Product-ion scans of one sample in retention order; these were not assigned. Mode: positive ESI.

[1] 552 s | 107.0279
<mz_values>93.0099 90.9940 89.0162 88.9614 77.0160 75.0017 74.9308 66.0455 59.0061 58.9703</mz_values>
<intensity_values>7 15 32 39 59 90 100 16 53 17</intensity_values>

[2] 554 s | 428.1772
<mz_values>428.1773 419.1349 378.1252 315.0943 301.1374 297.0825 273.8962 269.0868 195.0999 168.1040</mz_values>
<intensity_values>100 5 4 48 5 13 6 7 5 5</intensity_values>

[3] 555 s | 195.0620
<mz_values>195.0616 177.1471 177.0323 169.9513 163.0860 162.9900 151.0586 148.0374 130.9641 108.0392</mz_values>
<intensity_values>100 4 10 12 2 5 2 5 5 2</intensity_values>

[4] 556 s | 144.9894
<mz_values>144.9902 131.0515 127.0364 126.9996 126.9690 113.0360 112.9889 109.1007 98.9863 84.9596</mz_values>
<intensity_values>100 8 4 4 12 3 6 7 13 38</intensity_values>

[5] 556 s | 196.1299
<mz_values>196.1301 178.9078 164.0308 150.0594 146.0625 146.0222 136.0777 133.9136 101.9387 84.9581</mz_values>
<intensity_values>86 32 34 51 39 38 36 27 28 100</intensity_values>

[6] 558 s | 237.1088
<mz_values>218.9362 186.9723 172.9362 139.9586 131.0638 97.0651 87.0798 86.9927 85.9587 84.9578</mz_values>
<intensity_values>53 61 46 28 31 39 43 37 42 100</intensity_values>

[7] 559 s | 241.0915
<mz_values>225.0562 223.0947 223.0339 209.0525 209.0318 208.9723 208.9485 206.8991 195.0600 181.0438</mz_values>
<intensity_values>91 100 89 65 70 62 73 77 71 55</intensity_values>

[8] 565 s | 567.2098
<mz_values>567.2091 521.2033 491.1870 461.1829 431.1695 419.1737 401.1622 357.1359 109.0645 81.0319</mz_values>
<intensity_values>28 100 6 57 22 10 45 14 6 9</intensity_values>

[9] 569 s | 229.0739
<mz_values>229.0710 211.1501 196.9971 190.0953 183.0658 158.9980 113.0449 111.0109 84.9602 83.0463</mz_values>
<intensity_values>100 34 25 27 69 32 43 30 51 43</intensity_values>

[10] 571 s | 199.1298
<mz_values>199.1288 180.9720 176.0138 171.1179 166.9575 124.9559 120.9531 119.0070 84.9587 79.0112</mz_values>
<intensity_values>100 29 15 13 48 26 33 24 61 25</intensity_values>

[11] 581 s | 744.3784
<mz_values>744.3784 741.8575 741.4708 739.2969 734.1296 732.4035 729.2324 722.5528 722.1079 690.3219</mz_values>
<intensity_values>100 8 8 8 8 9 8 7 9 8</intensity_values>

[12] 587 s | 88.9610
<mz_values>84.9594 60.9865 59.0056 57.0682 56.9442</mz_values>
<intensity_values>38 100 18 43 14</intensity_values>

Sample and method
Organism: Mus musculus
Mass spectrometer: 6545 Q-TOF LC/MS
Study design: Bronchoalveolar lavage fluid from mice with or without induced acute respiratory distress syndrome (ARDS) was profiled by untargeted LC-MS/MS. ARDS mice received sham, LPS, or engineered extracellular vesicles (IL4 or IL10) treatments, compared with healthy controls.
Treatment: ARDS, engineered EVs (IL10)
Health: ARDS
Material: bronchoalveolar lavage fluid
Latitude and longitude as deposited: 40.00 N, 83.02 W
Extract: chloroform-methanol-water (1:3:1)
Title: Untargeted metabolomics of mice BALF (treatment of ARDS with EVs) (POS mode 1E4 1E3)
